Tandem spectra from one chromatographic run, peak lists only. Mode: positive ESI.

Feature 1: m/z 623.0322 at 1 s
MZ | Intensity
----- | -----
289.9301 | 54
331.9444 | 95
351.9514 | 68
393.9638 | 204
413.9702 | 118
415.9673 | 115
455.9841 | 180
457.9793 | 60
475.9892 | 201
477.9856 | 334
540.0040 | 896
541.0073 | 95
558.0150 | 270
623.0321 | 1000

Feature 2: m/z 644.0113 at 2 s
MZ | Intensity
----- | -----
518.0021 | 119
582.0143 | 73
602.0175 | 341
603.0312 | 54
644.0117 | 1000

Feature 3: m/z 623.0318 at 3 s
MZ | Intensity
----- | -----
289.9312 | 47
331.9449 | 77
351.9520 | 66
393.9642 | 181
413.9706 | 123
415.9666 | 115
455.9828 | 130
457.9795 | 46
475.9896 | 200
477.9850 | 307
540.0038 | 907
541.0073 | 97
558.0147 | 256
623.0315 | 1000

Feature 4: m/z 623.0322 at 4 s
MZ | Intensity
----- | -----
289.9319 | 58
331.9438 | 90
351.9509 | 57
393.9633 | 206
413.9720 | 122
415.9663 | 131
455.9823 | 175
457.9785 | 45
475.9893 | 162
477.9853 | 349
540.0038 | 920
541.0068 | 86
558.0148 | 268
623.0310 | 1000

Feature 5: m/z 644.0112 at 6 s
MZ | Intensity
----- | -----
317.4924 | 67
602.0183 | 271
603.0237 | 56
644.0099 | 1000

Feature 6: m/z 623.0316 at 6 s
MZ | Intensity
----- | -----
289.9312 | 62
331.9442 | 102
351.9513 | 85
393.9640 | 182
413.9712 | 113
415.9675 | 119
455.9834 | 174
457.9781 | 62
475.9899 | 164
477.9862 | 321
540.0037 | 877
541.0062 | 95
558.0156 | 295
623.0317 | 1000

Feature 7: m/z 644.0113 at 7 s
MZ | Intensity
----- | -----
307.4801 | 46
602.0215 | 326
644.0091 | 1000

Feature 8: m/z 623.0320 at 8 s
MZ | Intensity
----- | -----
289.9310 | 68
331.9446 | 96
351.9516 | 85
393.9638 | 200
413.9712 | 124
415.9680 | 129
455.9822 | 149
457.9803 | 59
475.9904 | 186
477.9855 | 340
540.0041 | 884
541.0063 | 103
558.0146 | 296
623.0321 | 1000

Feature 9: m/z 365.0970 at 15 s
MZ | Intensity
----- | -----
139.0012 | 32
157.0129 | 40
175.0369 | 136
187.0369 | 31
193.0372 | 26
203.0348 | 377
211.0046 | 34
211.0502 | 36
217.0521 | 37
235.0533 | 48
249.0674 | 32
327.1030 | 138
328.1052 | 28
365.0972 | 1000

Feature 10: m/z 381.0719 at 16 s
MZ | Intensity
----- | -----
118.0592 | 105
130.0253 | 106
138.0314 | 99
144.9722 | 71
174.0567 | 71
175.0365 | 114
191.0070 | 95
203.0347 | 493
205.0506 | 1000
210.0637 | 94
217.0632 | 74
232.0459 | 901
233.0480 | 117
250.0802 | 142

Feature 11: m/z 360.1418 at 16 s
MZ | Intensity
----- | -----
84.9977 | 1000
96.9993 | 385
99.0148 | 70
109.0008 | 233
115.0123 | 76
127.0137 | 712
132.0415 | 104
145.0264 | 814
162.0547 | 119
163.0384 | 202
175.0370 | 81
205.0519 | 188
206.0538 | 99
210.0622 | 383

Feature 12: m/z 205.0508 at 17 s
MZ | Intensity
----- | -----
81.0019 | 125
84.0139 | 205
84.9976 | 1000
88.0575 | 143
96.0152 | 285
96.9995 | 140
98.0315 | 174
99.0152 | 149
118.0602 | 353
126.0304 | 211
138.0309 | 594
144.0444 | 328
144.0788 | 140
145.0258 | 230

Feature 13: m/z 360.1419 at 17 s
MZ | Intensity
----- | -----
81.0026 | 69
84.9977 | 1000
91.0094 | 82
96.9994 | 349
109.0005 | 178
115.0108 | 85
127.0139 | 557
136.0523 | 65
145.0260 | 673
163.0384 | 163
165.0329 | 66
187.0355 | 70
205.0504 | 69
210.0617 | 158

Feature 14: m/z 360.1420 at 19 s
MZ | Intensity
----- | -----
84.9982 | 1000
96.9989 | 394
99.0159 | 88
109.0018 | 134
112.0231 | 108
115.0115 | 129
127.0137 | 575
136.0485 | 77
145.0261 | 650
163.0371 | 177
175.0400 | 105
181.9861 | 78
205.0520 | 105
210.0601 | 99

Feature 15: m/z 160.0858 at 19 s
MZ | Intensity
----- | -----
72.9954 | 42
79.0221 | 122
81.0388 | 102
86.0296 | 105
87.0140 | 113
95.0204 | 43
96.0477 | 43
98.0337 | 44
100.0478 | 86
110.0678 | 43
125.0448 | 45
140.0809 | 44
158.0953 | 1000
160.0867 | 177

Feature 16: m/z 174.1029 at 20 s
MZ | Intensity
----- | -----
70.0326 | 879
71.0276 | 397
82.0338 | 139
86.0293 | 500
87.0135 | 1000
96.0141 | 139
96.0524 | 82
110.0688 | 109
112.0603 | 169
114.0642 | 91
128.0809 | 111
155.0990 | 89
156.0425 | 117
174.1035 | 854

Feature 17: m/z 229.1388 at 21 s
MZ | Intensity
----- | -----
70.0319 | 169
84.0499 | 80
96.0523 | 54
98.0302 | 28
100.0471 | 23
114.0287 | 102
114.0644 | 75
116.0444 | 22
124.0505 | 47
126.0665 | 25
142.0629 | 1000
143.0664 | 62
229.1390 | 815

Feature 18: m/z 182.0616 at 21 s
MZ | Intensity
----- | -----
65.0051 | 31
77.0064 | 40
91.0244 | 1000
92.0284 | 36
95.0197 | 398
107.0218 | 176
109.0375 | 50
118.0393 | 82
119.0231 | 486
120.0265 | 49
123.0183 | 404
136.0516 | 537
137.0555 | 51
147.0220 | 41

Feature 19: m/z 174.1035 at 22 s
MZ | Intensity
----- | -----
68.9995 | 75
70.0317 | 173
71.0274 | 560
83.0290 | 67
86.0298 | 202
87.0140 | 891
88.0574 | 72
104.0408 | 41
111.0274 | 57
112.0595 | 38
128.0238 | 42
130.0401 | 100
146.0366 | 86
174.1030 | 1000

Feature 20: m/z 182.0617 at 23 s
MZ | Intensity
----- | -----
91.0247 | 1000
92.0272 | 74
95.0201 | 356
96.0166 | 62
107.0217 | 133
109.0367 | 65
118.0386 | 77
119.0231 | 449
120.0539 | 130
123.0187 | 370
136.0507 | 647
137.0559 | 57
147.0233 | 52
180.0831 | 72

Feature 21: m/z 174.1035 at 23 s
MZ | Intensity
----- | -----
70.0318 | 52
71.0274 | 788
86.0298 | 186
87.0140 | 1000
91.0244 | 56
98.0312 | 96
111.0292 | 106
116.0439 | 52
118.0372 | 49
125.0455 | 44
128.0234 | 75
130.0397 | 565
146.0370 | 378
174.1035 | 796

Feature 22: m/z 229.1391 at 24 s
MZ | Intensity
----- | -----
70.0320 | 167
96.0515 | 60
114.0284 | 92
114.0648 | 49
124.0513 | 46
142.0629 | 1000
143.0660 | 69
170.0597 | 53
229.1389 | 950

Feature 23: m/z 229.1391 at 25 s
MZ | Intensity
----- | -----
70.0322 | 175
96.0515 | 76
98.0306 | 21
114.0284 | 100
114.0634 | 35
116.0447 | 28
124.0484 | 68
142.0628 | 1000
143.0651 | 58
170.0605 | 40
229.1385 | 799

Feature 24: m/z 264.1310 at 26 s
MZ | Intensity
----- | -----
84.9981 | 48
86.0665 | 45
87.0008 | 110
98.0677 | 68
126.0300 | 46
128.0823 | 104
131.0328 | 208
136.0376 | 99
144.0420 | 67
182.0980 | 226
200.1098 | 1000
201.1139 | 91
228.1070 | 182
246.1181 | 88

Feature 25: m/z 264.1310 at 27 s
MZ | Intensity
----- | -----
84.9977 | 66
86.0661 | 60
87.0010 | 118
98.0680 | 48
114.0292 | 48
128.0824 | 127
131.0330 | 220
136.0377 | 68
144.0430 | 61
182.0984 | 234
200.1101 | 1000
201.1138 | 103
228.1080 | 231
246.1192 | 94

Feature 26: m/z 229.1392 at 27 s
MZ | Intensity
----- | -----
70.0324 | 136
96.0520 | 70
98.0311 | 91
114.0286 | 133
114.0642 | 57
116.0434 | 45
124.0522 | 76
126.0664 | 90
135.0555 | 48
138.0304 | 56
142.0629 | 1000
143.0654 | 48
170.0640 | 49
229.1394 | 861

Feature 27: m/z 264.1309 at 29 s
MZ | Intensity
----- | -----
84.9983 | 76
86.0655 | 53
87.0013 | 147
109.0379 | 48
120.0542 | 65
128.0816 | 116
131.0330 | 217
136.0378 | 80
144.0438 | 48
182.0973 | 203
200.1100 | 1000
201.1142 | 81
228.1077 | 189
246.1196 | 97

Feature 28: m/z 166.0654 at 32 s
MZ | Intensity
----- | -----
77.0070 | 34
79.0226 | 41
91.0245 | 103
93.0401 | 68
95.0198 | 27
102.0182 | 22
103.0261 | 922
104.0297 | 60
105.0167 | 24
107.0217 | 21
118.0388 | 23
120.0550 | 1000
121.0584 | 81

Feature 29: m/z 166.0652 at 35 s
MZ | Intensity
----- | -----
77.0071 | 37
79.0227 | 54
91.0244 | 102
93.0403 | 68
103.0260 | 849
104.0300 | 69
119.0458 | 22
120.0547 | 1000
121.0580 | 88

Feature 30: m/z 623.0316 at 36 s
MZ | Intensity
----- | -----
289.9314 | 66
331.9442 | 126
351.9514 | 88
393.9633 | 228
413.9715 | 162
415.9660 | 132
455.9819 | 205
457.9782 | 65
475.9893 | 210
477.9856 | 375
540.0040 | 1000
541.0063 | 91
558.0146 | 324
623.0316 | 985

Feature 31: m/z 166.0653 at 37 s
MZ | Intensity
----- | -----
77.0068 | 36
84.9286 | 51
91.0247 | 118
93.0403 | 83
95.0189 | 38
103.0259 | 725
104.0300 | 56
107.0200 | 21
118.0392 | 37
119.0472 | 33
120.0550 | 1000
121.0600 | 40

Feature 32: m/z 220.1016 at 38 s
MZ | Intensity
----- | -----
69.9960 | 125
90.0251 | 298
95.0210 | 236
96.0532 | 159
97.9949 | 352
112.0482 | 144
113.0323 | 197
124.0501 | 1000
130.0405 | 160
132.0202 | 119
142.0628 | 367
158.0368 | 110
184.0769 | 245
202.0925 | 201

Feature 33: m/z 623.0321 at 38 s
MZ | Intensity
----- | -----
289.9312 | 50
331.9454 | 99
351.9527 | 74
393.9640 | 199
413.9706 | 122
415.9671 | 109
455.9842 | 166
457.9798 | 49
475.9899 | 191
477.9859 | 366
540.0046 | 855
541.0061 | 83
558.0145 | 292
623.0316 | 1000

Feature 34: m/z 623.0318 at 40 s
MZ | Intensity
----- | -----
289.9298 | 54
331.9444 | 97
351.9515 | 88
353.9466 | 48
393.9640 | 177
413.9719 | 120
415.9661 | 108
455.9825 | 175
475.9895 | 172
477.9854 | 331
540.0037 | 895
541.0065 | 83
558.0158 | 296
623.0318 | 1000

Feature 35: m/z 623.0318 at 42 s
MZ | Intensity
----- | -----
289.9309 | 56
331.9438 | 101
351.9517 | 68
393.9643 | 209
413.9707 | 125
415.9659 | 111
455.9827 | 175
457.9796 | 47
475.9900 | 192
477.9849 | 340
540.0045 | 876
541.0056 | 85
558.0141 | 279
623.0312 | 1000

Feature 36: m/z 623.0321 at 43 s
MZ | Intensity
----- | -----
289.9307 | 68
331.9445 | 137
351.9502 | 83
393.9635 | 225
413.9710 | 157
415.9670 | 128
455.9823 | 183
457.9800 | 65
475.9895 | 215
477.9848 | 380
540.0043 | 922
541.0071 | 104
558.0151 | 309
623.0316 | 1000

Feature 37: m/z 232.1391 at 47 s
MZ | Intensity
----- | -----
84.9974 | 1000
86.0693 | 96
98.9437 | 74
107.0565 | 130
109.0367 | 76
119.0614 | 70
121.0377 | 90
123.0534 | 57
144.0779 | 86
148.0244 | 60
149.0383 | 76
157.0602 | 66
171.0213 | 67
173.0651 | 114

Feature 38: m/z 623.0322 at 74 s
MZ | Intensity
----- | -----
289.9317 | 73
331.9434 | 119
351.9513 | 74
393.9650 | 231
413.9713 | 134
415.9669 | 142
455.9832 | 198
457.9804 | 62
475.9901 | 197
477.9865 | 358
540.0045 | 926
541.0065 | 100
558.0146 | 328
623.0317 | 1000

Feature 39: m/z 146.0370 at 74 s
MZ | Intensity
----- | -----
77.0064 | 20
91.0249 | 131
92.0284 | 8
94.0366 | 16
104.0212 | 48
105.0181 | 17
117.0311 | 92
118.0387 | 75
119.0412 | 15
120.0187 | 8
128.0241 | 67
129.0252 | 10
146.0372 | 1000

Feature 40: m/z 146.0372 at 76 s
MZ | Intensity
----- | -----
77.0067 | 41
91.0246 | 168
92.0284 | 16
93.0283 | 6
94.0354 | 6
95.0198 | 20
104.0214 | 67
105.0182 | 16
117.0313 | 119
118.0387 | 79
128.0249 | 68
129.0270 | 10
146.0372 | 1000

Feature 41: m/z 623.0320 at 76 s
MZ | Intensity
----- | -----
289.9324 | 58
331.9444 | 95
351.9517 | 72
393.9644 | 176
413.9708 | 109
415.9672 | 123
455.9833 | 172
457.9793 | 46
475.9899 | 175
477.9853 | 318
540.0048 | 899
541.0062 | 75
558.0150 | 287
623.0319 | 1000

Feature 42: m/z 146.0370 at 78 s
MZ | Intensity
----- | -----
65.0059 | 6
77.0065 | 35
91.0247 | 129
92.0287 | 7
94.0357 | 8
95.0193 | 15
104.0214 | 58
105.0165 | 11
117.0306 | 97
118.0387 | 82
119.0410 | 8
128.0236 | 69
129.0234 | 13
146.0370 | 1000

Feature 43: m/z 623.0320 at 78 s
MZ | Intensity
----- | -----
289.9324 | 59
331.9453 | 86
351.9506 | 70
393.9638 | 181
413.9713 | 121
415.9674 | 115
455.9821 | 164
457.9779 | 54
475.9901 | 191
477.9862 | 310
540.0034 | 875
541.0063 | 89
558.0158 | 267
623.0321 | 1000

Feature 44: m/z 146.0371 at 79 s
MZ | Intensity
----- | -----
65.0035 | 6
77.0074 | 26
90.0170 | 7
91.0244 | 152
92.0276 | 8
95.0197 | 16
104.0207 | 55
105.0192 | 11
117.0306 | 89
118.0384 | 89
119.0409 | 14
128.0245 | 63
129.0274 | 8
146.0372 | 1000

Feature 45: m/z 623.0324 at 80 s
MZ | Intensity
----- | -----
289.9322 | 58
331.9453 | 114
351.9526 | 78
353.9466 | 51
393.9638 | 175
413.9711 | 132
415.9666 | 121
455.9831 | 164
475.9901 | 202
477.9851 | 357
540.0038 | 924
541.0062 | 98
558.0152 | 306
623.0311 | 1000

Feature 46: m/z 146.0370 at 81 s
MZ | Intensity
----- | -----
65.0047 | 6
77.0063 | 34
91.0242 | 184
92.0268 | 12
93.0277 | 10
95.0197 | 22
104.0213 | 70
105.0065 | 14
117.0310 | 102
118.0382 | 97
119.0424 | 8
128.0243 | 61
129.0243 | 15
146.0368 | 1000

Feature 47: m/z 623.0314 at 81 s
MZ | Intensity
----- | -----
289.9323 | 46
331.9443 | 95
351.9510 | 68
393.9640 | 172
413.9703 | 127
415.9659 | 121
455.9830 | 165
457.9782 | 48
475.9897 | 181
477.9852 | 344
540.0041 | 868
541.0053 | 86
558.0149 | 297
623.0318 | 1000

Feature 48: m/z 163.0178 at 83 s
MZ | Intensity
----- | -----
105.0055 | 1000
106.0088 | 150
116.0246 | 597
120.0168 | 178
144.0202 | 838
147.0314 | 146
161.0484 | 156

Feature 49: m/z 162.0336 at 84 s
MZ | Intensity
----- | -----
89.0089 | 158
92.0207 | 15
94.0367 | 30
105.0050 | 42
116.0228 | 405
117.0257 | 28
120.0179 | 56
134.0355 | 32
143.0390 | 17
144.0216 | 297
145.0250 | 31
162.0336 | 1000

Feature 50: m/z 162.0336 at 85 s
MZ | Intensity
----- | -----
89.0085 | 187
90.0053 | 18
92.0198 | 15
94.0363 | 30
105.0048 | 20
116.0231 | 488
117.0271 | 43
120.0178 | 64
121.0169 | 16
134.0370 | 30
143.9989 | 13
144.0210 | 298
145.0234 | 29
162.0336 | 1000

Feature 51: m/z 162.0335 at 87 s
MZ | Intensity
----- | -----
89.0083 | 188
90.0105 | 18
92.0193 | 12
105.0121 | 11
116.0229 | 478
117.0268 | 35
119.0222 | 11
120.0182 | 60
133.0271 | 12
134.0350 | 32
135.0279 | 10
144.0212 | 299
145.0224 | 31
162.0335 | 1000

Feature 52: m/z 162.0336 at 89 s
MZ | Intensity
----- | -----
89.0085 | 273
90.0106 | 20
92.0195 | 38
93.0267 | 16
94.0361 | 20
105.0043 | 13
116.0233 | 599
117.0254 | 38
120.0170 | 52
134.0353 | 30
144.0209 | 268
145.0216 | 35
162.0338 | 1000

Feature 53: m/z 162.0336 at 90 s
MZ | Intensity
----- | -----
89.0083 | 214
90.0125 | 15
92.0198 | 19
94.0363 | 14
101.0107 | 23
116.0230 | 569
117.0253 | 34
120.0188 | 66
134.0363 | 60
144.0206 | 256
145.0255 | 23
162.0336 | 1000

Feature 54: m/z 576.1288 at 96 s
MZ | Intensity
----- | -----
174.0016 | 130
192.0149 | 265
210.0268 | 354
217.9965 | 272
228.0382 | 241
236.0081 | 496
254.0196 | 1000
272.0309 | 314
327.0926 | 271
345.1038 | 261
397.0637 | 408
398.0679 | 112
415.0751 | 836
416.0802 | 191

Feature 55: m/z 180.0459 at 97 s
MZ | Intensity
----- | -----
77.0066 | 200
81.0023 | 26
95.0201 | 110
105.0058 | 1000
106.0092 | 76

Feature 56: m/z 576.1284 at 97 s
MZ | Intensity
----- | -----
174.0022 | 168
192.0146 | 278
210.0266 | 334
217.9953 | 289
228.0391 | 277
236.0074 | 490
254.0190 | 1000
272.0313 | 366
327.0915 | 283
345.1030 | 277
371.0832 | 123
397.0637 | 472
415.0752 | 788
416.0765 | 207

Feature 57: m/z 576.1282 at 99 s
MZ | Intensity
----- | -----
174.0024 | 130
192.0150 | 284
210.0263 | 327
217.9959 | 330
228.0383 | 258
236.0078 | 484
254.0194 | 1000
255.0235 | 128
272.0316 | 293
327.0923 | 210
345.1035 | 253
397.0651 | 418
415.0747 | 784
416.0788 | 184

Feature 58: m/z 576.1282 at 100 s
MZ | Intensity
----- | -----
174.0015 | 124
192.0145 | 218
210.0256 | 270
217.9970 | 261
228.0393 | 283
236.0081 | 464
254.0202 | 1000
272.0316 | 275
327.0927 | 233
345.1022 | 219
371.0842 | 96
397.0639 | 360
415.0753 | 687
416.0776 | 146

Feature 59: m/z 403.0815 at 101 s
MZ | Intensity
----- | -----
105.0056 | 456
180.0445 | 87
202.0315 | 120
221.0629 | 77
223.0785 | 201
224.0125 | 1000
225.0184 | 74
225.0555 | 66
225.0935 | 91
228.0403 | 89
272.1447 | 137
295.0928 | 205
300.0696 | 120
401.1710 | 80

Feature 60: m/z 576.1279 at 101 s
MZ | Intensity
----- | -----
174.0032 | 152
192.0148 | 299
210.0258 | 313
217.9957 | 379
228.0386 | 400
236.0072 | 611
254.0203 | 1000
272.0316 | 350
327.0917 | 212
345.1027 | 272
346.1080 | 105
397.0639 | 417
415.0762 | 687
416.0761 | 156

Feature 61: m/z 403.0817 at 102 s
MZ | Intensity
----- | -----
105.0053 | 602
180.0440 | 141
202.0312 | 127
223.0795 | 216
224.0137 | 1000
224.0854 | 89
225.0199 | 111
225.0587 | 78
225.0954 | 189
227.0732 | 83
254.0183 | 89
295.0895 | 175
300.0736 | 98
401.1696 | 112

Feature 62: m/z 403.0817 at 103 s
MZ | Intensity
----- | -----
105.0059 | 915
106.0108 | 86
180.0460 | 80
202.0303 | 263
223.0781 | 224
224.0128 | 1000
225.0182 | 125
225.0571 | 119
225.0929 | 164
226.0965 | 82
236.0067 | 89
272.1423 | 91
295.0950 | 218
300.0704 | 167

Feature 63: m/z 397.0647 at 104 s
MZ | Intensity
----- | -----
105.0049 | 221
144.0582 | 193
174.0018 | 474
180.0453 | 69
192.0146 | 588
210.0270 | 1000
211.0307 | 98
217.0813 | 149
217.9954 | 158
228.0389 | 725
236.0083 | 203
254.0191 | 450
255.0234 | 72
272.0331 | 149

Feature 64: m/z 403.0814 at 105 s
MZ | Intensity
----- | -----
105.0056 | 798
174.0020 | 64
180.0442 | 87
192.0135 | 65
202.0301 | 161
223.0786 | 146
224.0143 | 1000
225.0171 | 92
225.0954 | 164
228.0399 | 64
272.1388 | 74
295.0891 | 135
300.0683 | 64
401.1700 | 65

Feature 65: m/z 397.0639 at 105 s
MZ | Intensity
----- | -----
105.0064 | 273
144.0571 | 111
174.0027 | 467
180.0456 | 52
192.0151 | 656
193.0221 | 65
210.0265 | 1000
217.0809 | 51
217.9975 | 168
221.0620 | 57
228.0386 | 532
236.0073 | 278
254.0198 | 541
272.0310 | 178

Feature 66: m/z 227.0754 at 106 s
MZ | Intensity
----- | -----
79.0217 | 83
91.0245 | 241
105.0044 | 96
105.0417 | 114
107.0568 | 336
117.0433 | 156
119.0583 | 93
121.0404 | 97
135.0552 | 1000
136.0595 | 65
163.0551 | 245
165.0007 | 68
194.0025 | 72
209.0263 | 225

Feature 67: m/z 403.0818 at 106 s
MZ | Intensity
----- | -----
105.0057 | 726
180.0445 | 115
202.0304 | 125
210.0267 | 67
223.0785 | 237
224.0128 | 1000
224.0748 | 57
225.0176 | 80
225.0938 | 155
272.1389 | 108
295.0884 | 86
300.0721 | 88
339.0839 | 57
401.1709 | 57

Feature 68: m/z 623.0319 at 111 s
MZ | Intensity
----- | -----
289.9316 | 74
331.9442 | 135
351.9516 | 75
393.9638 | 244
413.9700 | 146
415.9672 | 129
455.9832 | 203
457.9794 | 66
475.9897 | 232
477.9855 | 353
540.0041 | 978
541.0054 | 110
558.0148 | 293
623.0319 | 1000

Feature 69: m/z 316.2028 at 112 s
MZ | Intensity
----- | -----
84.0511 | 106
86.0663 | 173
99.0163 | 77
102.0652 | 82
115.0125 | 125
144.0446 | 85
159.0442 | 365
160.0453 | 57
174.0579 | 62
176.0716 | 208
177.0712 | 67
216.1068 | 1000
217.1110 | 77
316.2006 | 241

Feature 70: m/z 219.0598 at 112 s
MZ | Intensity
----- | -----
116.0232 | 58
127.0514 | 51
137.0347 | 75
143.0483 | 72
144.0226 | 120
144.0584 | 229
161.0488 | 1000
162.0309 | 63
173.0499 | 368
219.0611 | 345

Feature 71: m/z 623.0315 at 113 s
MZ | Intensity
----- | -----
289.9312 | 65
331.9439 | 126
351.9514 | 84
393.9646 | 211
413.9709 | 147
415.9676 | 138
455.9836 | 189
457.9796 | 69
475.9898 | 197
477.9856 | 367
540.0037 | 970
541.0051 | 102
558.0153 | 284
623.0311 | 1000

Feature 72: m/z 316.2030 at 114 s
MZ | Intensity
----- | -----
81.0393 | 69
86.0655 | 176
99.0164 | 64
102.0620 | 115
105.0432 | 51
109.0718 | 53
115.0137 | 65
144.0430 | 68
159.0430 | 488
176.0732 | 245
199.1585 | 82
216.1054 | 1000
217.1144 | 81
316.2022 | 197

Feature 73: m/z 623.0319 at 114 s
MZ | Intensity
----- | -----
289.9316 | 71
331.9442 | 110
351.9505 | 86
393.9637 | 227
413.9705 | 131
415.9657 | 122
455.9818 | 180
457.9811 | 65
475.9896 | 200
477.9857 | 353
540.0035 | 907
541.0067 | 107
558.0147 | 283
623.0322 | 1000

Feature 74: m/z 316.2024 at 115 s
MZ | Intensity
----- | -----
86.0666 | 196
95.0204 | 83
99.0149 | 95
102.0636 | 73
115.0128 | 200
137.0087 | 62
144.0399 | 60
159.0452 | 420
160.0490 | 89
176.0723 | 226
177.0724 | 65
216.1060 | 1000
217.1087 | 85
316.2011 | 180

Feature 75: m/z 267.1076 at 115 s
MZ | Intensity
----- | -----
93.0404 | 54
95.0182 | 70
103.0246 | 109
105.0073 | 68
107.0581 | 60
120.0542 | 1000
121.0575 | 64
124.0588 | 57
265.1000 | 100
267.1080 | 81

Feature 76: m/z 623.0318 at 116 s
MZ | Intensity
----- | -----
289.9315 | 71
331.9442 | 127
351.9515 | 83
353.9473 | 54
393.9640 | 208
413.9716 | 147
415.9669 | 118
455.9838 | 171
475.9897 | 218
477.9867 | 353
540.0046 | 923
541.0077 | 99
558.0157 | 297
623.0322 | 1000

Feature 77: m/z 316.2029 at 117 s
MZ | Intensity
----- | -----
84.0509 | 50
86.0649 | 62
99.0152 | 124
102.0631 | 73
115.0131 | 129
123.0896 | 43
144.0434 | 55
145.0772 | 52
159.0420 | 347
176.0718 | 155
216.1062 | 1000
217.1085 | 81
260.1303 | 41
316.2013 | 321

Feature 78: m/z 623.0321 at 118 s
MZ | Intensity
----- | -----
289.9305 | 65
331.9442 | 116
351.9527 | 65
393.9635 | 181
413.9722 | 127
415.9663 | 115
455.9822 | 202
457.9791 | 63
475.9881 | 202
477.9852 | 352
540.0043 | 860
541.0067 | 108
558.0159 | 313
623.0317 | 1000

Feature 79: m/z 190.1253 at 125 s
MZ | Intensity
----- | -----
89.0086 | 117
95.0579 | 114
105.0422 | 49
112.0871 | 111
116.0234 | 311
117.0287 | 50
130.0982 | 158
134.0362 | 45
144.0204 | 476
145.0247 | 75
161.9974 | 46
162.0345 | 1000
163.0365 | 100
172.0181 | 86

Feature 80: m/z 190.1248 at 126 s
MZ | Intensity
----- | -----
88.0085 | 70
89.0078 | 61
91.0237 | 56
95.0565 | 134
112.0863 | 85
116.0230 | 249
130.0976 | 186
144.0206 | 516
145.0226 | 71
162.0330 | 1000
163.0360 | 64
167.0132 | 53
172.0206 | 169

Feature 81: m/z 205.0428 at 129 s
MZ | Intensity
----- | -----
92.0203 | 27
105.0045 | 34
119.0330 | 24
120.0182 | 89
128.0363 | 29
129.0189 | 80
130.0045 | 119
132.0204 | 67
147.0323 | 1000
148.0173 | 121
159.0340 | 28
205.0427 | 257

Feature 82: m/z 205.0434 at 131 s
MZ | Intensity
----- | -----
92.0205 | 33
95.0579 | 27
120.0196 | 139
129.0205 | 47
130.0036 | 87
131.0363 | 30
132.0208 | 45
140.9990 | 26
147.0328 | 1000
148.0168 | 148
149.0407 | 56
161.0471 | 24
162.0362 | 32
205.0419 | 125

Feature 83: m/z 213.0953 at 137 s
MZ | Intensity
----- | -----
79.0225 | 268
91.0242 | 664
93.0406 | 443
105.0418 | 944
107.0579 | 1000
119.0594 | 803
121.0753 | 583
123.0561 | 242
131.0612 | 531
135.0568 | 353
147.0585 | 269
149.0734 | 487
177.0702 | 239
213.0940 | 200

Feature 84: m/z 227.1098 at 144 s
MZ | Intensity
----- | -----
93.0392 | 132
105.0424 | 121
107.0587 | 107
109.0382 | 90
119.0601 | 156
121.0401 | 125
125.0336 | 155
129.0451 | 92
131.0623 | 88
135.0544 | 195
137.0716 | 103
147.0581 | 99
182.0637 | 92
227.1098 | 1000

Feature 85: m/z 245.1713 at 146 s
MZ | Intensity
----- | -----
86.0658 | 1000
93.0385 | 85
105.0434 | 143
109.0396 | 74
119.0588 | 98
121.0387 | 65
123.0544 | 69
135.0547 | 103
135.9787 | 75
137.0339 | 71
162.0336 | 241
198.1060 | 62
207.9694 | 68
225.9818 | 222

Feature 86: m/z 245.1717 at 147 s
MZ | Intensity
----- | -----
69.0367 | 107
79.0239 | 44
86.0659 | 1000
91.0246 | 65
93.0408 | 41
95.0569 | 47
105.0418 | 90
107.0563 | 45
111.0537 | 53
123.0557 | 48
144.0221 | 60
162.0324 | 124
207.9684 | 60
225.9810 | 62

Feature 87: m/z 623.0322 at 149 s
MZ | Intensity
----- | -----
289.9322 | 59
331.9452 | 99
351.9516 | 80
393.9641 | 180
413.9707 | 125
415.9666 | 127
455.9827 | 170
457.9792 | 63
475.9894 | 208
477.9849 | 339
540.0042 | 836
541.0087 | 96
558.0153 | 258
623.0320 | 1000

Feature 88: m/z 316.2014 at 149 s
MZ | Intensity
----- | -----
84.0508 | 93
102.0637 | 1000
109.0373 | 61
115.0139 | 107
121.0398 | 94
123.0530 | 73
123.0904 | 260
128.0847 | 67
133.0426 | 69
133.0762 | 75
135.0556 | 93
147.0578 | 98
163.0540 | 64
316.2005 | 177

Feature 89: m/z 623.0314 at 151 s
MZ | Intensity
----- | -----
289.9308 | 61
331.9448 | 102
351.9519 | 84
393.9646 | 179
413.9693 | 131
415.9658 | 108
455.9829 | 173
457.9786 | 61
475.9898 | 170
477.9850 | 287
540.0042 | 852
541.0057 | 106
558.0150 | 278
623.0314 | 1000

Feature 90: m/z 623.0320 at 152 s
MZ | Intensity
----- | -----
289.9333 | 48
331.9421 | 91
351.9505 | 73
393.9635 | 216
413.9706 | 126
415.9677 | 121
455.9823 | 176
457.9786 | 49
475.9889 | 176
477.9853 | 336
540.0034 | 882
541.0065 | 103
558.0144 | 281
623.0316 | 1000

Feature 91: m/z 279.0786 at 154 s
MZ | Intensity
----- | -----
92.0199 | 256
95.0314 | 56
108.0169 | 639
109.0204 | 35
122.0453 | 88
123.0525 | 31
124.0616 | 1000
125.0642 | 71
155.9894 | 460
186.0138 | 282
204.0262 | 525
205.0288 | 42
213.0966 | 210
279.0782 | 124

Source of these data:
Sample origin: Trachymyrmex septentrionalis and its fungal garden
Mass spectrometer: impact HD
Chamber: bottom
Latitude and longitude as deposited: 34.92 N, 79.35 W
Extract: dichloromethane:methanol 2:1
Material: fungus garden
Project: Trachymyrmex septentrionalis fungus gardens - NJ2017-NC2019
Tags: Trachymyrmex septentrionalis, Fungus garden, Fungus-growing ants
